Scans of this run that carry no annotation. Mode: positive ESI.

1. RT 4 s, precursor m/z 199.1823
199.1806 [1000]; 100.0760 [762]; 181.0883 [280]; 114.0565 [242]; 169.0519 [241]; 111.1182 [224]; 95.0503 [116]; 97.0659 [115]; 83.0867 [114]; 95.0869 [103]; 140.9523 [99]; 81.0709 [93]; 126.9730 [82]; 135.0813 [76]; 75.1008 [74]; 93.0708 [69]; 117.1031 [62]; 85.0657 [58]

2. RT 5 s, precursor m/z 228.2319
228.2319 [1000]; 115.9642 [593]; 133.9746 [232]; 113.9655 [33]; 83.0865 [26]; 89.0608 [25]; 132.9920 [24]; 194.0853 [23]; 76.0313 [21]; 100.9557 [20]; 111.0458 [20]

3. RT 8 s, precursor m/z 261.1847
261.1848 [1000]; 149.0236 [133]; 205.1251 [84]; 116.0539 [30]; 163.1127 [22]; 150.0283 [21]; 248.0652 [19]; 133.0663 [18]; 185.7796 [16]; 197.0047 [15]

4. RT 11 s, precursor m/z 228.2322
228.2319 [1000]; 115.9643 [578]; 133.9744 [248]; 113.9651 [100]; 132.9921 [44]; 95.0865 [25]; 209.7738 [24]; 177.9774 [24]; 120.0828 [23]; 89.0603 [22]; 86.0612 [20]; 86.1112 [19]; 81.0706 [18]

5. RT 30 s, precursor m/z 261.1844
261.1845 [1000]; 149.0252 [188]; 205.1222 [116]; 163.1131 [36]; 206.1274 [20]; 169.1030 [18]; 254.7115 [17]; 150.0283 [15]; 88.0229 [13]

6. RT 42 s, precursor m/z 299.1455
281.1404 [1000]; 181.0523 [915]; 241.1079 [866]; 116.0720 [834]; 99.0455 [791]; 167.0721 [711]; 151.0409 [700]; 239.0916 [524]; 120.0819 [353]; 95.0502 [341]; 187.1093 [329]; 283.1677 [316]; 215.0048 [314]; 109.0662 [305]; 255.0576 [303]; 193.0903 [294]; 170.1187 [291]; 85.0295 [286]

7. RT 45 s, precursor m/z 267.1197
209.0779 [1000]; 167.0702 [734]; 245.0101 [622]; 101.0600 [601]; 89.0611 [579]; 122.0727 [535]; 244.8865 [492]; 136.0635 [482]; 216.8941 [360]; 203.0032 [359]; 184.9922 [357]; 231.0348 [336]; 95.0869 [326]; 95.0506 [317]; 81.0712 [295]; 99.0454 [294]; 87.0454 [263]; 113.9654 [257]

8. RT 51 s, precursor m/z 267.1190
209.0817 [1000]; 244.8852 [577]; 243.9658 [417]; 122.0728 [266]; 234.9051 [249]; 203.0255 [248]; 216.8940 [240]; 207.1022 [212]; 136.0632 [198]; 99.0451 [194]; 245.0128 [192]; 214.9663 [188]; 183.0144 [119]; 205.9916 [111]; 95.0868 [111]; 225.9585 [111]; 251.0929 [106]; 85.0296 [106]

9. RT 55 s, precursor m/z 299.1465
299.1455 [1000]; 281.1414 [62]; 241.1080 [46]; 218.9987 [44]; 239.1288 [43]; 254.9748 [21]; 109.0659 [20]; 221.0350 [19]; 203.0241 [19]; 99.0452 [18]; 239.0914 [18]; 125.0969 [17]; 86.0977 [16]; 116.0715 [15]; 143.1087 [15]; 139.0395 [13]; 107.0865 [13]; 87.0457 [13]

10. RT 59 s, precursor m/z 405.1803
245.0694 [1000]; 217.0745 [600]; 199.0640 [325]; 263.0800 [166]; 227.0626 [155]; 246.0725 [150]; 359.1745 [90]; 341.1624 [82]; 188.0703 [81]; 218.0781 [70]; 235.0853 [69]; 227.0915 [68]; 167.0726 [64]; 245.0462 [53]; 181.0537 [40]; 200.0702 [37]; 125.0978 [36]; 209.0834 [35]

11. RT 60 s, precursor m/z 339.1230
215.0361 [1000]; 183.1019 [481]; 181.0862 [472]; 321.1186 [259]; 125.0979 [242]; 206.0951 [211]; 120.0823 [199]; 216.0446 [187]; 323.1495 [122]; 140.0691 [120]; 192.0784 [114]; 197.0271 [104]; 139.0516 [104]; 169.0326 [96]; 121.0409 [91]; 114.0928 [88]; 88.9697 [86]; 143.1087 [83]

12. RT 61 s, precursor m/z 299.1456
239.1256 [1000]; 114.0931 [583]; 241.1052 [403]; 281.1416 [400]; 239.1465 [164]; 240.1306 [133]; 107.0867 [130]; 89.0608 [123]; 187.0300 [118]; 205.0403 [114]; 116.0719 [98]; 133.0872 [97]; 282.1435 [90]; 139.0514 [90]; 181.0504 [89]; 143.1084 [88]; 251.1280 [85]; 123.0823 [84]

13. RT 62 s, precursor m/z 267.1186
207.0991 [1000]; 249.0883 [294]; 143.1069 [279]; 244.8858 [274]; 166.0862 [215]; 208.1049 [187]; 125.0975 [183]; 209.0821 [182]; 120.0823 [176]; 99.0454 [175]; 103.0403 [158]; 216.8938 [154]; 95.0506 [149]; 113.9650 [145]; 170.0685 [143]; 136.0632 [134]; 180.9946 [134]; 184.9914 [116]

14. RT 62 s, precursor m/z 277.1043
149.0231 [1000]; 189.0238 [511]; 253.8839 [474]; 213.9249 [271]; 99.0812 [224]; 259.1171 [177]; 216.1254 [173]; 97.0299 [144]; 85.0295 [136]; 235.1715 [130]; 215.9040 [127]; 95.0864 [122]; 157.0515 [121]; 86.0973 [121]; 81.0711 [110]; 143.1080 [110]; 114.0922 [106]; 95.0500 [105]

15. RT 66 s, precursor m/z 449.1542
303.0860 [1000]; 147.0783 [905]; 130.0515 [568]; 151.0410 [400]; 188.0733 [279]; 304.0953 [202]; 123.0443 [187]; 84.0458 [127]; 205.1002 [98]; 139.0404 [88]; 165.0572 [82]; 147.0459 [81]; 181.0517 [75]; 193.0521 [65]; 285.0808 [60]; 303.0546 [57]; 146.0616 [34]; 131.0546 [31]

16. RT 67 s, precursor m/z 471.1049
140.0680 [1000]; 188.0735 [143]; 141.0729 [123]; 139.0394 [94]; 291.0888 [53]; 169.0593 [49]; 151.0496 [47]

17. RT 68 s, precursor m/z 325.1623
325.1621 [1000]; 299.1051 [175]; 194.0953 [57]; 214.0192 [48]; 232.0300 [44]; 114.0925 [23]; 307.1591 [23]; 299.0125 [22]; 307.1286 [19]; 309.1354 [18]; 85.0295 [17]; 267.1234 [17]; 99.0452 [16]; 281.1009 [16]; 139.0515 [16]; 145.0513 [14]; 170.0279 [13]; 265.1151 [12]

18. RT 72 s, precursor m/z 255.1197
196.1331 [1000]; 255.1197 [585]; 140.0682 [318]; 213.9223 [104]; 89.0610 [91]; 239.1516 [59]; 150.1295 [59]; 126.0567 [56]; 95.0506 [51]; 97.0661 [49]; 133.0876 [49]; 138.1292 [48]; 99.0455 [46]; 197.1389 [45]; 196.1080 [43]; 109.0663 [43]; 223.0968 [41]; 123.0821 [39]

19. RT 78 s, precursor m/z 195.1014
195.1036 [1000]; 135.0442 [448]; 107.0859 [385]; 149.0961 [335]; 177.0909 [332]; 135.0804 [287]; 137.0597 [246]; 113.9639 [243]; 172.9545 [232]; 179.0690 [226]; 151.0756 [221]; 109.0651 [178]; 131.0857 [174]; 93.0702 [156]; 95.0496 [143]; 99.0444 [132]; 153.0911 [132]; 172.9793 [129]

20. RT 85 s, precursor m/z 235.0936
190.1224 [1000]; 213.9227 [953]; 113.9641 [575]; 131.9742 [311]; 201.9226 [248]; 193.9305 [223]; 183.9119 [221]; 95.0498 [217]; 211.9429 [181]; 203.9410 [162]; 231.9360 [160]; 122.0614 [141]; 213.0233 [127]; 99.0454 [117]; 109.0660 [110]; 90.9778 [108]; 111.0818 [107]; 91.0553 [106]

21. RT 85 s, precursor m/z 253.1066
193.0836 [1000]; 253.1088 [913]; 213.9259 [167]; 95.0506 [97]; 194.0900 [96]; 223.0972 [92]; 168.9972 [80]; 109.0664 [78]; 221.0823 [74]; 151.0395 [73]; 123.0821 [62]; 237.1155 [62]; 195.1024 [62]; 99.0456 [59]; 123.0453 [59]; 153.0922 [56]; 109.1024 [53]; 237.0774 [53]

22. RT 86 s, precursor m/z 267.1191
245.0104 [1000]; 207.0990 [185]; 209.0817 [170]; 244.8860 [168]; 113.9640 [130]; 246.0174 [94]; 263.0208 [82]; 216.8905 [79]; 99.0455 [67]; 131.9759 [64]; 90.9491 [58]; 109.0665 [58]; 244.9872 [57]; 110.0727 [55]; 227.0029 [55]; 224.1297 [51]; 95.0504 [48]; 251.1527 [47]

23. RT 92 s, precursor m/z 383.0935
252.1339 [1000]; 140.0682 [935]; 234.1237 [403]; 221.0809 [107]; 215.0343 [91]; 183.1006 [77]; 282.0713 [68]; 181.0515 [66]; 257.0724 [54]; 151.0403 [52]; 233.0444 [52]; 107.0865 [51]; 366.1908 [49]

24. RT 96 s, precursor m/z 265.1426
175.0754 [1000]; 135.0805 [886]; 247.1325 [824]; 203.1065 [756]; 187.1116 [669]; 175.1116 [615]; 161.0960 [607]; 119.0857 [582]; 159.1166 [543]; 201.1273 [521]; 147.0804 [488]; 165.0910 [481]; 139.0392 [465]; 229.1219 [460]; 159.0803 [444]; 211.1119 [425]; 109.0651 [424]; 95.0495 [416]

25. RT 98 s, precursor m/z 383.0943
383.0940 [1000]; 343.9973 [180]; 246.9919 [102]; 233.0419 [94]; 237.9563 [72]; 215.0315 [68]; 314.9999 [56]; 140.0699 [46]; 223.9799 [43]; 139.0404 [33]; 241.9909 [29]; 194.9748 [26]; 342.9937 [24]; 252.1360 [21]; 265.0070 [16]; 343.9597 [15]; 367.1776 [13]; 110.0723 [12]

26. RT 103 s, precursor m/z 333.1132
333.1152 [1000]; 167.0701 [352]; 137.0596 [332]; 275.1097 [216]; 303.1428 [43]; 168.0737 [37]; 138.0631 [34]; 276.1132 [28]; 288.0977 [18]; 139.0389 [12]; 123.0442 [11]

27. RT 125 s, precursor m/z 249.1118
159.0803 [1000]; 187.0752 [916]; 131.0856 [539]; 189.0908 [480]; 161.0961 [456]; 231.1013 [447]; 204.0781 [436]; 129.0700 [307]; 157.0647 [284]; 209.0792 [274]; 171.0802 [265]; 109.0650 [240]; 173.0959 [235]; 121.0650 [201]; 99.0445 [199]; 191.1065 [185]; 205.0842 [180]; 160.0837 [172]

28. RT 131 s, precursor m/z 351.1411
293.1359 [1000]; 335.1892 [947]; 250.0820 [828]; 99.0455 [813]; 95.0506 [791]; 107.0504 [721]; 109.0663 [687]; 335.1516 [663]; 159.1153 [658]; 123.0453 [541]; 193.0654 [513]; 107.0866 [494]; 95.0867 [482]; 85.0660 [482]; 135.0817 [473]; 111.0816 [471]; 125.0970 [471]; 153.0921 [466]

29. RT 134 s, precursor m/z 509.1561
509.1577 [1000]; 277.1220 [183]; 181.0493 [108]; 313.1429 [83]; 267.1569 [73]; 295.1324 [73]; 167.0701 [57]; 237.0907 [56]; 259.1116 [31]; 249.0902 [28]; 253.0900 [27]; 411.1601 [26]; 275.0471 [26]; 407.1340 [26]; 211.0780 [25]; 137.0613 [25]; 131.0494 [22]; 363.1005 [21]

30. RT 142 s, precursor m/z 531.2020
531.2018 [1000]; 473.1964 [380]; 474.1996 [98]; 103.0393 [77]; 181.0494 [36]

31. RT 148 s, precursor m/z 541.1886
181.0494 [1000]; 219.1014 [219]; 182.0528 [105]; 331.1536 [71]; 289.1064 [67]; 151.0753 [65]; 220.1048 [58]; 189.0908 [44]; 209.0807 [42]; 287.1273 [39]; 199.0599 [38]; 307.1166 [34]; 181.0882 [32]; 155.0702 [31]; 223.0960 [31]

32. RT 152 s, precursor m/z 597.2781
597.2726 [1000]; 539.2667 [285]; 540.2700 [85]; 481.2614 [82]; 181.0492 [77]; 233.0804 [62]; 417.1535 [48]; 167.0701 [45]; 482.2652 [22]; 263.0912 [18]; 347.1479 [17]; 418.1577 [16]; 541.2745 [13]; 234.0837 [12]; 187.0748 [10]; 387.1439 [10]; 399.1435 [10]

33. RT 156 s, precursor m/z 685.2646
685.2623 [1000]; 181.0493 [130]; 137.0596 [58]; 163.0752 [48]; 177.0907 [43]; 331.1535 [20]; 221.1170 [14]; 182.0554 [14]; 275.0471 [14]; 85.0291 [14]; 587.2635 [13]; 367.1376 [12]; 327.1636 [12]; 411.1676 [12]; 151.0773 [11]; 295.1367 [10]; 319.0787 [9]; 133.0665 [8]

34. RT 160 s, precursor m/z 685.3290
685.3264 [1000]; 627.3193 [273]; 628.3228 [85]; 569.3135 [83]; 137.0596 [65]; 163.0753 [31]; 570.3170 [28]; 327.1584 [23]; 629.3239 [19]; 181.0495 [16]; 295.1322 [16]; 133.0650 [14]; 425.1265 [12]; 167.0720 [9]; 627.2197 [9]; 151.0773 [9]

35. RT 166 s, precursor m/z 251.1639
133.1012 [1000]; 251.1675 [980]; 125.0961 [933]; 93.0703 [893]; 99.0444 [759]; 169.1221 [759]; 123.0806 [743]; 233.1529 [704]; 109.1015 [693]; 175.1116 [646]; 109.0651 [621]; 111.0806 [618]; 151.1117 [573]; 107.0858 [562]; 85.0653 [562]; 119.0856 [508]; 105.0702 [504]; 95.0859 [499]

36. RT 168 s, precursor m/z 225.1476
225.1461 [1000]; 207.1378 [970]; 99.0444 [332]; 137.0961 [283]; 149.0960 [201]; 208.1415 [161]; 109.1015 [143]; 167.1066 [143]; 123.0806 [142]; 107.0858 [128]; 189.1273 [124]; 121.1013 [116]; 125.0962 [112]; 133.1013 [112]; 189.0909 [109]; 95.0495 [106]; 165.1273 [100]; 119.0857 [94]

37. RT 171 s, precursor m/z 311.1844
311.1823 [1000]; 151.0389 [545]; 209.1170 [219]; 125.0598 [164]; 125.0962 [133]; 99.0444 [122]; 107.0859 [110]; 123.0805 [100]; 95.0859 [97]; 109.0651 [88]; 293.1740 [82]; 121.1013 [82]; 93.0703 [73]; 133.1012 [72]; 109.1015 [72]; 211.0755 [71]; 153.0908 [68]; 155.1067 [64]

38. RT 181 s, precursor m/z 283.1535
265.1428 [1000]; 283.1568 [941]; 223.1324 [907]; 99.0444 [791]; 247.1325 [589]; 121.0285 [517]; 205.1221 [486]; 231.1376 [417]; 101.0611 [404]; 95.0506 [361]; 191.1065 [318]; 249.1487 [310]; 266.1463 [266]; 95.0859 [262]; 109.0650 [252]; 137.0960 [248]; 107.0858 [240]; 155.1066 [233]

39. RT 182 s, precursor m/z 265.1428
265.1414 [1000]; 99.0444 [270]; 109.0651 [221]; 249.1482 [221]; 95.0495 [205]; 119.0857 [196]; 145.1012 [193]; 247.1369 [174]; 93.0704 [165]; 107.0859 [163]; 161.0961 [161]; 231.1379 [157]; 149.0959 [155]; 123.0807 [155]; 105.0702 [155]; 135.0804 [152]; 205.1222 [144]; 95.0860 [142]

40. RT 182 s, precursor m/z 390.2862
149.0233 [1000]; 167.0338 [115]; 99.0444 [56]; 150.0266 [51]; 167.0701 [51]; 125.0962 [41]; 309.2050 [37]; 109.0652 [35]; 107.0859 [31]; 327.2172 [31]; 333.1671 [31]; 291.1949 [30]

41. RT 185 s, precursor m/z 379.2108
99.0444 [1000]; 109.0652 [750]; 125.0961 [740]; 107.0870 [634]; 123.0820 [588]; 93.0704 [576]; 95.0496 [575]; 209.1166 [569]; 123.0437 [526]; 95.0860 [504]; 321.1665 [486]; 81.0705 [478]; 121.1014 [430]; 109.1015 [402]; 119.0856 [393]; 97.0653 [387]; 111.0820 [384]; 125.0596 [379]

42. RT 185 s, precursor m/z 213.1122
125.0962 [1000]; 213.1150 [512]; 97.1015 [498]; 107.0859 [432]; 121.1013 [339]; 167.1089 [297]; 93.0703 [266]; 109.1014 [257]; 153.0908 [239]; 79.0548 [236]; 81.0704 [235]; 149.0961 [230]; 195.1019 [206]; 135.0804 [201]; 95.0859 [190]; 133.1012 [180]; 171.1014 [163]; 150.0631 [155]

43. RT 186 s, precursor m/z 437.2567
437.2533 [1000]; 95.0496 [43]; 109.0662 [36]; 123.0819 [34]; 107.0860 [33]; 125.0977 [31]; 153.0908 [30]; 93.0703 [30]; 419.2456 [30]; 95.0870 [29]; 123.0445 [29]; 103.0395 [27]; 99.0445 [27]; 127.0756 [25]; 165.0907 [25]; 379.2077 [25]; 167.0704 [24]; 149.0980 [22]

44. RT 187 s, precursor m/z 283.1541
265.1431 [1000]; 99.0444 [980]; 223.1324 [707]; 183.1016 [670]; 247.1326 [604]; 107.0494 [553]; 283.1573 [535]; 205.1222 [429]; 101.0600 [382]; 109.0651 [369]; 137.0961 [330]; 165.0910 [261]; 93.0703 [238]; 97.0652 [235]; 95.0869 [234]; 163.1139 [233]; 266.1468 [231]; 123.0806 [215]

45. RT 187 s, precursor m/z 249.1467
249.1502 [1000]; 109.0652 [128]; 145.1011 [120]; 99.0444 [115]; 189.1271 [110]; 191.1067 [101]; 131.0855 [99]; 135.0805 [96]; 123.0806 [90]; 107.0870 [89]; 93.0703 [89]; 85.0653 [89]; 133.1012 [86]; 105.0702 [86]; 119.0857 [81]; 231.1382 [80]; 147.1168 [79]; 121.0648 [75]

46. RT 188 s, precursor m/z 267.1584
267.1565 [1000]; 99.0444 [359]; 151.0752 [347]; 152.0832 [336]; 249.1521 [319]; 105.0338 [309]; 209.1169 [263]; 166.0624 [254]; 123.0806 [246]; 191.1064 [245]; 231.1379 [241]; 81.0704 [225]; 123.1169 [223]; 95.0860 [223]; 109.0652 [218]; 107.0858 [191]; 179.1066 [188]; 249.1157 [186]

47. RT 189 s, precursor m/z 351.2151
351.2200 [1000]; 99.0445 [46]; 293.1714 [44]; 333.2101 [41]; 109.0650 [37]; 251.1250 [34]; 125.0963 [26]; 123.0805 [26]; 107.0858 [25]; 135.0805 [24]; 335.1893 [24]; 149.0959 [22]; 153.0909 [22]; 93.0703 [22]; 95.0859 [22]; 167.1065 [21]; 183.1012 [21]; 165.0908 [20]

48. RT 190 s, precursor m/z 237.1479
237.1510 [1000]; 139.0753 [426]; 219.1375 [383]; 151.0754 [301]; 109.0650 [298]; 107.0859 [260]; 93.0704 [251]; 123.0820 [244]; 95.0495 [233]; 95.0859 [233]; 99.0444 [227]; 141.0927 [219]; 125.0963 [215]; 133.1012 [215]; 81.0704 [214]; 149.0960 [207]; 153.0930 [193]; 161.0960 [186]

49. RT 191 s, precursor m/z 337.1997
337.1978 [1000]; 99.0444 [58]; 319.1945 [47]; 125.0962 [47]; 109.0651 [45]; 123.0807 [43]; 107.0871 [42]; 153.0909 [40]; 95.0860 [38]; 111.0808 [37]; 135.0805 [37]; 95.0505 [35]; 149.0959 [34]; 165.0911 [32]; 93.0713 [32]; 81.0705 [27]; 321.1740 [27]; 85.0662 [26]

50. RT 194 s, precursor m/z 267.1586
267.1569 [1000]; 99.0443 [371]; 209.1168 [293]; 249.1482 [291]; 123.0804 [256]; 109.0650 [224]; 95.0859 [221]; 231.1375 [217]; 183.1013 [207]; 93.0703 [205]; 107.0858 [199]; 189.1269 [189]; 95.0495 [187]; 191.1066 [183]; 151.0735 [183]; 119.0857 [183]; 81.0703 [182]; 170.0573 [181]

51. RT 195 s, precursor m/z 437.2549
437.2508 [1000]; 125.0961 [49]; 107.0494 [46]; 419.2426 [43]; 95.0860 [38]; 245.1419 [34]; 99.0444 [34]; 377.2306 [31]; 123.0805 [29]; 107.0858 [28]; 109.0663 [26]; 317.1143 [26]; 149.0961 [26]; 139.0754 [25]; 95.0505 [24]; 97.0653 [23]; 123.0426 [22]; 378.2357 [22]

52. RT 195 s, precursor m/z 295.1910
209.1171 [1000]; 109.0650 [770]; 295.1935 [715]; 99.0445 [705]; 125.0962 [695]; 125.0598 [636]; 95.0859 [566]; 107.0858 [562]; 111.0807 [555]; 167.1066 [548]; 237.0908 [536]; 277.1844 [523]; 133.0496 [495]; 127.1119 [493]; 123.0805 [491]; 115.0391 [467]; 85.0289 [459]; 99.0808 [459]

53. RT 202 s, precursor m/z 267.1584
267.1569 [1000]; 249.1479 [463]; 99.0444 [437]; 81.0704 [330]; 107.0859 [322]; 209.1169 [317]; 135.0803 [308]; 109.0651 [304]; 93.0703 [273]; 123.0806 [269]; 95.0859 [267]; 121.1013 [266]; 231.1377 [260]; 191.1062 [252]; 111.0807 [241]; 97.0652 [219]; 125.0962 [216]; 85.0654 [211]

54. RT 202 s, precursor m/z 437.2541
437.2502 [1000]; 419.2395 [55]; 125.0961 [52]; 99.0444 [51]; 109.0662 [50]; 107.0858 [46]; 95.0859 [45]; 421.2617 [44]; 123.0807 [39]; 95.0496 [38]; 81.0705 [37]; 151.0753 [37]; 393.2246 [35]; 93.0703 [34]; 135.0804 [33]; 97.0651 [33]; 125.0597 [33]; 149.0961 [32]

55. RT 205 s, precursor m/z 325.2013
325.2041 [1000]; 123.0805 [847]; 99.0444 [779]; 107.0858 [656]; 109.0650 [646]; 83.0497 [541]; 127.1118 [541]; 125.0962 [539]; 95.0860 [531]; 135.0805 [502]; 97.0652 [500]; 93.0713 [492]; 183.1014 [439]; 289.1840 [432]; 137.0596 [431]; 151.1116 [400]; 137.0961 [398]; 149.0960 [394]

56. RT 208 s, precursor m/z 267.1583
267.1615 [1000]; 99.0444 [558]; 249.1481 [546]; 107.0858 [524]; 209.1172 [495]; 121.1013 [469]; 95.0859 [440]; 81.0704 [430]; 231.1378 [425]; 191.1063 [404]; 109.0650 [394]; 97.0652 [383]; 93.0703 [380]; 123.0820 [377]; 183.1016 [373]; 101.0601 [363]; 181.1248 [331]; 133.1029 [323]

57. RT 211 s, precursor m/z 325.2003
325.2032 [1000]; 163.1115 [650]; 99.0443 [518]; 107.0858 [495]; 249.1844 [491]; 123.0805 [472]; 127.1117 [425]; 95.0859 [421]; 137.0596 [418]; 81.0704 [396]; 109.0650 [389]; 97.0651 [387]; 83.0497 [371]; 91.0547 [369]; 93.0702 [344]; 125.0960 [337]; 119.0857 [336]; 135.0802 [330]

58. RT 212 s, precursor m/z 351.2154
351.2139 [1000]; 293.1739 [136]; 333.2048 [92]; 183.1015 [82]; 251.1248 [81]; 209.1170 [80]; 99.0444 [68]; 149.0959 [56]; 125.0961 [53]; 123.0805 [51]; 93.0703 [51]; 167.1063 [50]; 107.0857 [50]; 109.0650 [46]; 125.0598 [42]; 111.0806 [41]; 165.0909 [41]; 121.1013 [39]

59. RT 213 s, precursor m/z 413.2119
413.2141 [1000]; 351.2162 [103]; 125.0962 [101]; 197.0783 [85]; 99.0444 [76]; 263.1272 [72]; 123.0442 [69]; 103.0393 [65]; 107.0858 [65]; 209.1167 [56]; 95.0860 [55]; 123.0806 [52]; 211.0942 [52]; 109.0651 [51]; 293.1741 [47]; 167.1063 [47]; 93.0703 [47]; 149.0960 [45]

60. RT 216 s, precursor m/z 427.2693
427.2741 [1000]; 99.0444 [197]; 109.0650 [183]; 125.0962 [179]; 107.0858 [173]; 83.0497 [144]; 123.0442 [133]; 151.0388 [123]; 93.0703 [117]; 95.0496 [115]; 81.0712 [110]; 123.0805 [105]; 127.0754 [102]; 95.0860 [98]; 275.1276 [94]; 153.0929 [91]; 247.1322 [89]; 121.1013 [86]

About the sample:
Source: Homo sapiens
Mass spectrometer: Q Exactive
Preparation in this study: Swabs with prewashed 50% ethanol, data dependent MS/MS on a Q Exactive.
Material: skin or object surface swab
Extract: 50% ethanol swab
Dataset: MS Group 4 Person 4.1 through 4.4
